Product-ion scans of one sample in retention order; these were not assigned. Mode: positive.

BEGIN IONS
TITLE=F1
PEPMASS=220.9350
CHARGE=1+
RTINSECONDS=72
90.977 67
91.054 25
119.049 90
135.044 21
163.039 50
163.077 8
178.123 100
196.941 4
END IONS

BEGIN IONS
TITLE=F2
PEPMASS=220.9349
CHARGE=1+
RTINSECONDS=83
84.960 4
90.977 65
91.054 26
119.049 100
135.044 20
163.039 79
163.075 18
171.128 4
174.987 8
178.123 91
END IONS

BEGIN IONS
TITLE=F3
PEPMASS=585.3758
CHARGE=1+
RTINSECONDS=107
84.082 32
123.118 28
145.050 19
147.098 7
166.161 10
184.169 64
202.108 87
203.114 7
209.775 7
284.185 59
285.191 10
321.275 7
460.831 8
585.375 100
END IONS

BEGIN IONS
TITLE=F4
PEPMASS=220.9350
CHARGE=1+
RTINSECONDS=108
84.960 4
90.977 93
91.054 30
119.049 100
135.044 27
145.066 4
163.039 56
163.076 49
174.988 10
176.982 6
178.123 95
198.003 5
199.999 10
END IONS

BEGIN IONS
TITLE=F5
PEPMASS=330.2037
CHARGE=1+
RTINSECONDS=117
75.048 4
83.061 6
124.087 70
125.091 6
148.088 4
165.114 61
166.099 15
199.081 4
207.124 100
208.129 8
237.911 6
308.902 9
END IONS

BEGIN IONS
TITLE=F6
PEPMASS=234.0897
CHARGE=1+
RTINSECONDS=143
84.960 97
88.022 40
166.051 17
166.983 22
170.960 18
177.057 27
179.107 98
193.133 17
193.932 16
210.951 100
212.949 21
217.109 22
228.962 33
230.961 19
END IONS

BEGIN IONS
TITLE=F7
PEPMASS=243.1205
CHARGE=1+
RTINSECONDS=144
84.960 4
99.051 1
105.035 7
120.094 1
178.979 2
179.002 3
197.012 30
197.117 3
215.023 16
220.029 2
220.906 2
220.996 7
243.120 100
END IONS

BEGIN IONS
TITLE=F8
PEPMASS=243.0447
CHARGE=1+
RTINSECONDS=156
84.961 6
105.035 20
162.009 11
177.981 6
179.004 7
197.012 100
198.018 6
215.023 43
215.268 4
220.976 6
220.996 22
END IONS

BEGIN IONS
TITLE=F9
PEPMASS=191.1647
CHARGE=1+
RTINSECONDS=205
105.071 10
105.963 44
107.960 28
116.966 42
128.019 47
133.065 57
139.982 66
140.031 8
149.955 9
154.972 11
165.064 49
167.977 100
168.978 15
169.976 9
END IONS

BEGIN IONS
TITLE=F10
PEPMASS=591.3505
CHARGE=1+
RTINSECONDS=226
91.054 7
105.071 6
117.071 7
233.133 12
278.161 5
278.190 100
279.194 21
END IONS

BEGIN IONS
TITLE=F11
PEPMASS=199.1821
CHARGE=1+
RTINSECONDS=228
88.969 24
100.076 42
107.950 16
125.003 33
125.961 21
128.951 100
131.974 30
135.946 38
146.961 88
149.985 17
153.956 26
158.003 18
158.961 41
199.181 41
END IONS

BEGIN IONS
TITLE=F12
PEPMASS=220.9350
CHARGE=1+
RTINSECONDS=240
90.977 100
91.055 13
119.049 51
135.046 13
163.039 33
163.078 15
178.123 57
END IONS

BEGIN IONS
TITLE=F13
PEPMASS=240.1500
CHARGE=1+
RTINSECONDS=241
80.949 6
109.102 5
159.971 6
178.123 26
179.126 100
180.129 22
240.150 31
END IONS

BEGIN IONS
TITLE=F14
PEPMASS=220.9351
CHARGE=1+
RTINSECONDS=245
84.960 4
90.977 100
91.055 12
119.049 47
135.045 11
163.039 36
163.078 16
178.123 39
END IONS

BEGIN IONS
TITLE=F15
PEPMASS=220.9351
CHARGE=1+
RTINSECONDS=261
90.977 100
91.055 10
119.049 40
135.046 13
149.025 4
163.039 30
163.078 11
178.123 36
END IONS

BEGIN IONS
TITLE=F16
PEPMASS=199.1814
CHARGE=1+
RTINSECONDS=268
88.968 26
100.076 39
125.003 20
125.962 15
128.951 100
131.974 35
135.947 35
146.961 75
149.987 14
153.956 24
155.977 14
158.961 40
176.974 16
199.181 47
END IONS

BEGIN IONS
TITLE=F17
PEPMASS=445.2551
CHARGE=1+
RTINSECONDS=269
105.070 40
133.065 14
161.135 5
188.143 100
189.147 16
368.207 7
END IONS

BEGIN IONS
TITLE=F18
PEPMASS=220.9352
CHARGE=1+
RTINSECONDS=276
84.961 4
90.977 100
91.055 6
119.049 31
135.046 8
163.041 25
163.078 10
178.123 32
END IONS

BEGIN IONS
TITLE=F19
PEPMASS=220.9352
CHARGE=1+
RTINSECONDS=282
90.977 100
91.055 9
119.049 30
135.045 8
139.964 4
163.039 21
163.077 13
178.123 38
END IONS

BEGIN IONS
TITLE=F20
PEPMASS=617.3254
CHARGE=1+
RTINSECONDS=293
89.061 5
143.087 7
157.103 25
170.098 6
240.175 100
241.182 18
300.199 14
END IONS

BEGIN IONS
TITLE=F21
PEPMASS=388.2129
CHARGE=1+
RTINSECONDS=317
105.035 19
133.087 6
139.077 7
163.075 55
184.889 100
185.891 8
199.098 8
223.100 8
226.000 5
241.110 7
252.877 33
256.263 47
357.341 5
378.766 5
END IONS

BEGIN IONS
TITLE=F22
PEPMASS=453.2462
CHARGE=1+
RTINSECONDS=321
89.060 19
95.087 13
133.087 17
139.077 18
157.086 93
158.091 13
199.096 100
200.103 12
266.138 28
269.041 11
325.104 10
381.170 5
413.273 6
453.246 81
END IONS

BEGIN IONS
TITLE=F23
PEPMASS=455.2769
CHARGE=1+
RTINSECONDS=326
88.972 1
95.087 2
121.067 2
184.889 15
193.052 3
207.103 2
211.063 2
252.786 2
252.880 9
320.870 2
348.799 2
375.705 2
455.277 100
END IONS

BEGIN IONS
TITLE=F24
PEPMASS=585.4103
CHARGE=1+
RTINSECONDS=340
189.128 9
216.139 24
234.149 32
235.136 11
242.102 15
244.133 15
262.144 27
280.154 100
281.141 18
281.167 16
298.164 11
336.217 11
354.228 28
421.256 15
END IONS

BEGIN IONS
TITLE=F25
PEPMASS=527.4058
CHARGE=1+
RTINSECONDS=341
89.061 16
133.087 11
156.067 7
184.061 30
190.125 6
202.072 8
210.116 13
236.132 29
238.108 100
239.111 40
254.138 27
296.190 15
310.206 13
314.199 5
END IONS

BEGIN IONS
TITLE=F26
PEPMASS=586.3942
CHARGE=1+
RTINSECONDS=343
175.114 5
217.123 11
235.133 66
236.137 11
245.121 5
263.127 46
264.131 10
280.155 8
281.138 100
282.142 20
299.148 10
337.201 24
421.256 9
422.267 6
END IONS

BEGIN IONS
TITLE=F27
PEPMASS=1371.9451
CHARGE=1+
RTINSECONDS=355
383.142 23
384.144 8
439.203 58
440.207 24
495.266 100
496.269 49
497.272 9
551.329 38
552.332 23
607.391 34
608.395 24
663.454 53
664.457 35
665.461 8
END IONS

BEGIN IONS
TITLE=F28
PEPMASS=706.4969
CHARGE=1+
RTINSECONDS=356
102.068 5
327.078 12
383.141 31
384.144 6
439.203 55
440.207 12
495.266 100
496.269 24
551.329 44
552.332 12
607.392 38
608.395 12
663.454 25
664.458 8
END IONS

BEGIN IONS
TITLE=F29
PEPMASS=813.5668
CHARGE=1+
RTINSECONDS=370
80.055 7
102.068 9
117.091 16
124.081 9
146.096 7
168.109 8
447.218 14
461.233 32
462.238 21
507.278 8
534.262 42
535.270 100
536.273 35
813.567 52
END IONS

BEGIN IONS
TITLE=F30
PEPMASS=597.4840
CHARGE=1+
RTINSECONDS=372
107.049 7
163.112 14
165.128 8
190.123 24
192.138 40
193.142 6
218.118 9
236.128 16
264.123 100
265.126 18
282.133 72
283.137 13
338.196 14
447.347 5
END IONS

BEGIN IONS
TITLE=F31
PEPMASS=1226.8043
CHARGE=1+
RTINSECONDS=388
203.107 13
219.175 9
259.169 100
260.173 15
END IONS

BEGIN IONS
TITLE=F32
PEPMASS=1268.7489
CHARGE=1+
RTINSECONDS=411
219.174 100
220.182 17
942.961 4
1199.783 28
1200.778 60
1201.772 29
END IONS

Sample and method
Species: Zea mays
Instrument: Q-Exactive
Preparation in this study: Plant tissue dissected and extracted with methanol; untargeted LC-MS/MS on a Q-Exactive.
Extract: methanol
Treatment: untreated control
Material: corn plant tissue
Data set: Corn-Bacillus Interaction V
